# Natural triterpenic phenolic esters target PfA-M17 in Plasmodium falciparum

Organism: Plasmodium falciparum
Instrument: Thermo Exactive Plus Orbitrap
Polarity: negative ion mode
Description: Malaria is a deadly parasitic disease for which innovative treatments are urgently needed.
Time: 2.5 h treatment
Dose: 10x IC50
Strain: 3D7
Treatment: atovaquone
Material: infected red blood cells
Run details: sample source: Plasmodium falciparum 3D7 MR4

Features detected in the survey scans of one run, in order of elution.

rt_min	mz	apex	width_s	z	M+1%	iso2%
18.23	411.323	5.4e5	8	1	28	-
18.24	255.171	2.4e6	7	1	14	-
18.24	593.381	1.2e6	4	1	34	-
18.25	284.187	4.1e6	10	1	15	-
18.25	303.193	1.5e6	7	-	-	-
18.27	315.192	5.7e5	10	-	-	-
18.28	397.307	2.9e6	8	1	24	-
18.29	441.334	4.8e6	5	1	29	-
18.29	499.448	1.4e6	6	1	31	-
18.29	527.443	1.2e6	11	1	36	-
18.29	564.438	8.8e5	7	1	34	-
18.29	529.422	7.6e5	10	1	32	-
18.30	395.292	2.7e6	9	-	-	-
18.30	497.360	1.1e6	14	-	-	-
18.30	368.317	1.1e6	5	1	23	-
18.30	493.329	7.3e5	16	-	-	-
18.30	342.301	5.4e5	6	-	-	-
18.31	304.176	5.3e6	6	1	15	4
18.31	285.182	1.2e6	6	-	-	-
18.31	328.286	1.1e6	7	1	23	-
18.31	513.355	7.8e5	28	1	34	-
18.31	283.155	7.2e5	13	-	-	-
18.31	310.239	5.8e5	6	-	-	-
18.31	250.158	5.2e5	4	-	-	-
18.32	442.318	1.3e6	4	1	23	-
18.32	298.239	6.0e5	6	-	-	-
18.33	286.239	1.6e6	7	1	17	-
18.33	294.171	1.4e6	5	1	15	-
18.33	454.282	1.3e6	6	1	27	-
18.33	470.313	1.2e6	4	1	23	-
18.33	279.208	1.0e6	6	-	-	-
18.33	506.360	8.0e5	6	1	35	-
18.33	338.234	8.0e5	6	-	-	-
18.33	396.295	7.0e5	8	-	-	-
18.34	421.308	2.3e6	6	1	22	-
18.34	468.344	1.8e6	8	1	27	-
18.34	332.223	1.5e6	4	1	20	-
18.34	456.297	1.5e6	10	1	29	-
18.34	425.339	1.2e6	6	1	26	-
18.34	353.281	8.4e5	8	1	18	-
18.34	453.334	8.3e5	10	1	28	-
18.34	474.307	7.8e5	6	1	27	-
18.34	310.166	7.6e5	11	-	-	-
18.34	481.401	7.2e5	6	1	27	-
18.34	530.334	6.5e5	4	-	-	-
18.34	481.365	6.5e5	7	-	-	-
18.34	285.226	5.3e5	8	-	-	-
18.35	256.156	4.5e6	7	1	13	-
18.35	469.292	2.2e6	3	1	23	-
18.35	301.213	2.0e6	19	-	-	-
18.35	526.423	1.1e6	4	1	32	-
18.36	468.308	4.6e6	4	1	24	-
18.36	268.156	4.6e6	6	-	-	-
18.36	284.151	1.6e6	9	1	15	-
18.36	438.286	1.3e6	5	1	28	-
18.36	412.271	1.2e6	4	1	26	-
18.36	277.132	7.4e5	4	-	-	-
18.36	437.302	4.4e6	11	-	-	-
18.36	260.150	1.6e6	10	1	14	-
18.36	536.371	1.5e6	5	1	32	-
18.36	452.313	1.0e6	6	1	24	-
18.36	309.218	5.6e5	7	-	-	-
18.37	266.140	3.2e6	5	1	17	-
18.37	251.176	1.4e6	6	1	16	-
18.37	453.370	8.4e5	8	1	28	-
18.39	468.117	1.2e6	6	2	55	-
18.39	482.324	9.4e5	4	1	26	38
18.39	440.302	7.5e5	7	-	-	-
18.39	293.187	7.1e5	5	-	-	-
18.40	451.318	3.7e6	4	1	28	-
18.40	311.198	2.9e6	6	1	16	-
18.40	543.365	1.0e6	7	1	29	-
18.40	487.339	8.3e5	5	1	28	-
18.40	459.297	7.6e5	3	-	-	-
18.41	296.223	1.6e6	5	1	19	-
18.41	438.306	1.2e6	11	-	-	-
18.41	509.323	1.0e6	6	1	30	-
18.41	299.198	7.7e5	13	-	-	-
18.41	298.193	6.3e5	2	-	-	-
18.41	346.185	5.4e5	5	-	-	-
18.42	344.244	2.3e6	7	-	-	-
18.42	937.241	1.0e6	7	1	52	-
18.42	556.360	5.6e5	7	-	-	-
18.43	467.313	5.2e6	5	1	29	4
18.43	528.354	3.1e6	4	1	27	-
18.43	481.328	2.1e6	7	1	29	-
18.44	539.370	1.6e6	6	1	27	-
18.44	483.344	8.6e5	8	1	23	-
18.44	553.386	6.8e5	7	1	32	-
18.44	612.423	6.4e5	7	1	33	-
18.44	424.091	5.4e5	10	-	-	-
18.45	312.218	1.8e6	7	1	21	-
18.45	352.249	1.1e6	7	1	25	-
18.46	523.339	3.2e6	6	1	34	-
18.46	334.179	1.9e6	6	1	19	36
18.46	595.397	1.7e6	4	1	28	-
18.46	541.386	1.5e6	5	1	25	-
18.46	557.381	1.4e6	5	1	34	-
18.46	404.227	7.7e5	6	-	-	-
18.46	567.401	7.5e5	5	1	33	-
18.46	545.381	6.1e5	7	1	33	-
18.47	598.443	7.5e5	6	1	31	-
18.47	358.204	5.9e5	6	-	-	-
18.47	384.276	5.7e5	4	-	-	-
18.48	368.244	1.7e6	4	1	21	-
18.48	428.313	1.6e6	13	1	25	-
18.48	495.308	9.7e5	4	1	26	-
18.48	262.122	6.1e5	7	-	-	-
18.48	332.208	5.7e5	34	-	-	-
18.49	526.386	1.4e6	8	1	31	-
18.49	469.365	9.2e5	13	1	32	-
18.49	315.200	9.2e5	13	-	-	-
18.50	270.244	1.8e6	26	-	-	-
18.50	335.211	5.7e5	7	-	-	-
18.50	360.293	8.2e5	6	-	-	-
18.50	369.312	8.1e5	8	1	23	-
18.50	382.308	5.7e5	7	-	-	-
18.52	328.177	1.6e6	15	-	-	-
18.52	294.244	8.4e5	7	1	19	-
18.52	601.407	5.4e5	8	1	34	-
18.53	318.192	7.0e5	6	-	-	-
18.53	250.181	5.6e5	9	-	-	-
18.54	362.219	2.2e6	13	1	21	-
18.55	510.391	1.8e6	7	1	30	-
18.55	344.208	9.3e5	61	1	17	-
18.55	319.216	8.1e5	5	-	-	-
18.56	284.150	2.4e6	5	1	15	-
18.56	285.182	1.3e6	6	1	16	-
18.56	331.239	7.1e5	5	-	-	-
18.56	512.370	6.1e5	15	1	26	-
18.56	470.396	5.2e5	14	-	-	-
18.57	345.239	1.3e6	14	-	-	-
18.58	318.184	4.5e6	5	1	17	33
18.58	573.408	4.2e6	4	1	34	6
18.58	370.260	3.1e6	8	-	-	-
18.58	330.192	2.1e6	11	1	17	-
18.58	581.417	2.0e6	6	1	39	-
18.58	583.469	9.2e5	6	1	33	-
18.58	386.255	7.1e5	19	-	-	-
18.59	511.375	3.4e6	6	1	29	-
18.59	567.474	3.0e6	6	1	32	-
18.59	565.422	2.3e6	4	1	35	-
18.59	539.370	1.9e6	6	1	27	-
18.59	572.411	1.2e6	4	-	-	-
18.59	442.318	8.1e5	8	1	27	-
18.59	253.168	6.9e5	5	-	-	-
18.60	567.438	3.0e6	4	1	32	-
18.60	525.391	1.7e6	4	1	26	-
18.60	346.241	1.4e6	10	1	20	-
18.60	331.224	6.9e5	25	-	-	-
18.60	372.239	6.0e5	12	-	-	-
18.61	510.344	9.3e5	5	1	29	-
18.61	371.263	6.5e5	8	-	-	-
18.62	481.401	7.0e5	7	1	32	-
18.62	384.276	5.2e5	5	-	-	-
18.63	266.176	3.5e6	9	1	17	-
18.63	252.161	1.9e6	25	-	-	-
18.63	655.490	1.1e6	4	1	33	-
18.64	444.297	1.0e6	6	1	23	-
18.65	451.354	2.1e6	8	1	27	-
18.65	439.354	6.5e5	7	-	-	-
18.66	312.218	3.8e6	6	1	18	-
18.66	306.135	3.1e6	4	1	16	-
18.66	269.187	1.5e6	6	1	16	-
18.66	376.234	1.4e6	6	1	22	-
18.66	492.333	1.3e6	5	1	29	-
18.66	353.049	1.2e6	4	-	-	-
18.66	291.171	1.2e6	5	-	-	-
18.66	352.190	9.3e5	5	-	-	-
18.66	458.313	7.2e5	4	-	-	-
18.66	472.212	5.2e5	4	-	-	-
18.67	272.151	3.1e6	4	1	14	-
18.67	529.350	2.4e6	7	1	30	-
18.67	354.265	1.7e6	4	1	20	-
18.67	299.198	1.5e6	7	1	15	-
18.67	512.323	8.7e5	4	-	-	-
18.67	526.339	8.4e5	4	-	-	-
18.67	338.174	8.2e5	6	-	-	-
18.67	522.355	6.1e5	12	-	-	-
18.67	587.464	5.8e5	5	-	-	-
18.67	354.301	5.7e5	8	-	-	-
18.68	284.187	5.2e6	10	1	16	-
18.68	267.160	1.9e6	6	1	18	12
18.68	422.292	1.0e6	4	1	29	-
18.68	347.280	8.3e5	6	-	-	-
18.68	280.156	8.3e5	6	-	-	-
18.68	438.286	8.1e5	10	-	-	-
18.68	264.161	8.1e5	5	-	-	-
18.68	497.396	5.7e5	11	-	-	-
18.68	436.318	5.6e5	7	-	-	-
18.69	294.207	2.2e6	4	1	17	-
18.69	497.433	1.9e6	4	1	34	-
18.69	439.318	1.5e6	5	1	25	-
18.69	286.239	1.1e6	6	-	-	-
18.69	302.161	8.2e5	4	-	-	-
18.69	309.182	7.1e5	5	-	-	-
18.69	310.166	6.2e5	25	-	-	-
18.70	328.286	4.7e6	4	1	21	-
18.70	305.187	1.3e6	7	-	-	-
18.70	345.281	1.0e6	6	-	-	-
